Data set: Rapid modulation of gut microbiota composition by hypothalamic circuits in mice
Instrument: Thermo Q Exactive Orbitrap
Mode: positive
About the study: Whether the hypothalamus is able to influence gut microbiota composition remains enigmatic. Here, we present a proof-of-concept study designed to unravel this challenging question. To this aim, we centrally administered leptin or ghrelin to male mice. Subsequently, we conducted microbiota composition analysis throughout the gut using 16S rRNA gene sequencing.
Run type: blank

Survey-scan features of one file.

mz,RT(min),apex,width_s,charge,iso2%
179.1177,4.55,2.1e4,26,-,-
103.0502,4.55,1.9e4,65,-,-
114.0990,4.55,1.8e4,58,-,-
79.9898,4.60,4.5e5,19,-,-
96.0637,4.60,4.1e5,42,-,-
76.0394,4.60,3.9e5,35,-,-
184.1332,4.60,2.2e5,19,-,-
227.1249,4.60,1.7e5,295,-,-
172.2059,4.60,1.2e5,26,-,-
192.1382,4.60,6.5e4,42,-,-
230.2476,4.60,5.3e4,16,-,-
161.1072,4.60,3.7e4,164,-,-
667.4776,4.60,3.4e4,26,-,-
139.1230,4.60,3.0e4,29,-,-
230.9148,4.60,2.7e4,32,-,-
154.0610,4.60,2.6e4,155,-,-
173.0046,4.60,2.6e4,52,-,-
180.1131,4.60,2.5e4,113,-,-
149.0710,4.60,2.4e4,39,-,-
71.0128,4.60,2.2e4,23,-,-
99.0917,4.60,2.1e4,45,-,-
84.0574,4.65,4.9e5,19,-,-
174.1488,4.65,2.1e5,16,-,-
208.1331,4.65,1.7e5,16,-,-
178.1337,4.65,6.0e4,16,-,-
196.1080,4.65,2.2e4,45,-,-
420.3313,4.71,2.5e4,61,-,-
177.1022,4.71,2.0e4,35,-,-
185.1034,4.71,1.9e4,29,-,-
236.2007,4.76,7.7e4,29,-,-
122.0913,4.76,6.8e4,32,-,-
158.1902,4.76,4.2e4,19,-,-
150.1277,4.81,4.9e5,16,-,-
79.9898,4.81,4.6e5,26,-,-
220.1331,4.81,5.3e4,16,-,-
114.0620,4.81,4.4e4,32,-,-
124.1032,4.81,3.5e4,16,-,-
157.1699,4.81,3.4e4,68,-,-
146.0965,4.81,2.0e4,16,-,-
384.3467,4.81,1.7e4,23,-,-
188.1645,4.87,3.5e5,16,-,-
136.1121,4.87,2.2e5,32,-,-
115.1230,4.87,1.6e5,16,-,-
114.0708,4.87,4.2e4,19,-,-
133.0317,4.87,2.0e4,23,-,-
258.2061,4.92,1.0e5,16,-,-
114.1277,4.92,7.9e4,29,-,-
238.1799,4.92,6.6e4,13,-,-
87.0635,4.92,2.8e4,90,-,-
228.1341,4.92,2.5e4,45,-,-
126.0219,4.92,2.0e4,74,-,-
83.0810,4.97,1.6e5,42,-,-
154.1226,4.97,1.2e5,16,-,-
293.1492,4.97,5.7e4,26,-,-
71.0128,4.97,2.9e4,84,-,-
244.1905,4.97,2.4e4,119,-,-
424.3054,4.97,1.3e4,29,-,-
90.0943,5.03,3.1e4,64,-,-
195.1492,5.03,2.4e4,26,-,-
89.0791,5.03,2.4e4,110,-,-
118.0906,5.03,2.1e4,29,-,-
158.1539,5.08,2.1e5,19,-,-
81.0647,5.08,4.1e4,35,-,-
224.1854,5.08,1.7e4,32,-,-
240.1955,5.14,2.0e5,26,1,-
82.0527,5.14,7.6e4,64,-,-
703.5070,5.14,5.1e4,23,2,-
193.1223,5.14,4.5e4,13,-,-
114.0700,5.14,4.2e4,26,-,-
83.0474,5.14,2.8e4,32,-,-
83.0448,5.14,2.5e4,71,-,-
140.1433,5.14,2.4e4,19,-,-
212.1391,5.14,1.9e4,64,-,-
156.1382,5.19,4.9e5,19,1,-
174.1852,5.19,1.0e5,13,-,-
137.0510,5.19,2.0e4,23,-,-
166.1225,5.24,4.8e5,13,1,-
98.9188,5.24,3.6e4,200,-,-
182.1176,5.24,2.8e4,87,-,-
216.1957,5.24,2.3e4,58,-,-
338.0498,5.24,2.0e4,42,-,-
82.0495,5.24,1.8e4,42,-,-
180.1382,5.30,3.9e5,16,-,-
168.1382,5.30,1.7e5,23,-,-
95.0635,5.30,5.4e4,110,-,-
533.3254,5.30,5.2e4,26,-,-
126.1277,5.30,3.9e4,113,-,-
164.1434,5.30,3.8e4,23,-,-
101.0345,5.30,2.2e4,23,-,-
227.1388,5.30,1.6e4,26,-,-
144.1383,5.35,4.2e5,19,-,-
190.1073,5.35,2.5e5,16,-,-
82.9449,5.35,7.2e4,232,-,-
226.1435,5.35,6.5e4,32,-,-
114.0619,5.35,4.6e4,23,-,-
157.1699,5.35,2.9e4,26,-,-
172.1524,5.35,2.3e4,68,-,-
145.0971,5.35,2.0e4,23,-,-
157.1335,5.40,2.4e4,90,-,-
83.0762,5.40,2.0e4,35,-,-
224.1393,5.40,2.0e4,39,-,-
76.0394,5.46,3.9e5,80,-,-
60.0811,5.46,3.3e5,80,-,-
61.0399,5.46,2.4e5,58,-,-
210.1235,5.46,2.3e5,16,-,-
84.0443,5.46,1.2e5,64,-,-
256.1540,5.46,6.9e4,23,-,-
131.9780,5.46,6.1e4,262,-,-
222.1345,5.46,3.6e4,148,-,-
421.0252,5.46,2.9e4,116,-,-
308.2942,5.46,2.4e4,64,-,-
179.1178,5.46,2.4e4,71,-,-
175.1310,5.46,2.4e4,26,-,-
142.9386,5.46,1.9e4,32,-,-
202.1800,5.46,1.8e4,35,-,-
96.0637,5.51,4.3e5,71,-,-
96.9218,5.51,1.2e5,148,-,-
83.0661,5.51,6.8e4,42,-,-
114.0702,5.51,4.1e4,42,-,-
91.0520,5.51,2.6e4,87,-,-
168.1131,5.51,2.0e4,48,-,-
156.1746,5.51,1.9e4,32,-,-
114.0336,5.51,1.6e4,29,-,-
170.1175,5.56,4.9e5,39,1,-
79.9898,5.56,4.5e5,35,-,-
110.0965,5.56,7.8e4,23,-,-
139.1117,5.56,7.3e4,19,-,-
200.1280,5.56,7.0e4,26,-,-
234.2062,5.56,4.3e4,13,-,-
177.0434,5.56,3.4e4,119,-,-
112.8957,5.56,3.1e4,119,-,-
135.0790,5.56,2.9e4,151,-,-
210.1125,5.56,2.7e4,48,-,-
189.0523,5.56,2.0e4,32,-,-
80.9479,5.62,2.1e5,241,-,-
140.1070,5.62,1.0e5,16,-,-
82.0527,5.62,7.7e4,58,-,-
81.0252,5.62,5.3e4,199,-,-
114.0620,5.62,4.4e4,71,-,-
111.9882,5.62,3.9e4,84,-,-
183.9959,5.62,3.6e4,32,-,-
423.2746,5.62,3.1e4,23,-,-
355.2830,5.62,2.2e4,19,-,-
167.9224,5.62,2.2e4,32,-,-
240.1956,5.67,3.7e5,16,-,-
159.1240,5.67,1.6e5,23,-,-
222.1852,5.67,1.3e5,13,-,-
146.1539,5.67,6.6e4,19,-,-
128.1433,5.67,6.3e4,26,-,-
212.1644,5.67,5.0e4,29,-,-
159.1128,5.67,3.5e4,16,-,-
330.2787,5.67,3.2e4,87,-,-
138.0549,5.67,2.8e4,48,-,-
150.0661,5.67,2.2e4,29,-,-
134.1065,5.67,2.0e4,23,-,-
226.1800,5.73,9.0e4,32,-,-
95.0634,5.73,5.8e4,42,-,-
154.0858,5.73,5.8e4,23,-,-
299.1826,5.73,5.5e4,119,-,-
100.1120,5.78,2.6e5,23,-,-
154.1226,5.78,1.8e5,16,-,-
121.9744,5.78,1.2e5,241,-,-
156.1019,5.78,8.7e4,48,-,-
521.3354,5.78,3.4e4,61,-,-
196.1261,5.78,3.1e4,113,-,-
135.0915,5.78,2.9e4,23,-,-
61.0844,5.78,2.6e4,135,-,-
169.0607,5.78,2.4e4,29,-,-
211.1075,5.78,2.1e4,29,-,-
146.0600,5.78,2.0e4,48,-,-
202.1437,5.83,5.3e4,19,-,-
725.5202,5.83,4.9e4,13,-,-
348.3105,5.83,2.5e4,19,-,-
192.0766,5.83,2.1e4,45,-,-
114.0704,5.89,4.2e4,32,-,-
81.0426,5.94,1.3e5,58,-,-
257.1735,5.94,3.2e4,13,-,-
254.1748,5.94,2.9e4,32,-,-
172.1525,5.94,2.2e4,55,-,-
188.1644,5.94,1.9e4,19,-,-
196.1332,5.99,1.4e5,19,-,-
210.1124,5.99,3.2e4,13,-,-
226.0741,5.99,2.7e4,29,-,-
85.0396,5.99,2.6e4,122,-,-
172.1079,5.99,2.5e4,48,-,-
115.1229,5.99,1.8e4,26,-,-
168.1382,6.05,3.7e5,29,1,-
228.1593,6.05,1.7e5,35,-,-
326.3049,6.05,2.7e4,84,-,-
182.1175,6.10,5.4e4,22,-,-
608.3842,6.10,3.3e4,55,-,-
170.1538,6.10,2.9e4,16,-,-
175.1311,6.10,2.2e4,13,-,-
142.0611,6.15,1.8e4,39,-,-
145.0971,6.21,9.2e4,16,-,-
268.1905,6.21,5.8e4,13,-,-
226.1436,6.26,1.1e5,13,-,-
130.1226,6.26,9.0e4,67,-,-
84.0609,6.26,5.8e4,61,-,-
95.0635,6.26,4.7e4,19,-,-
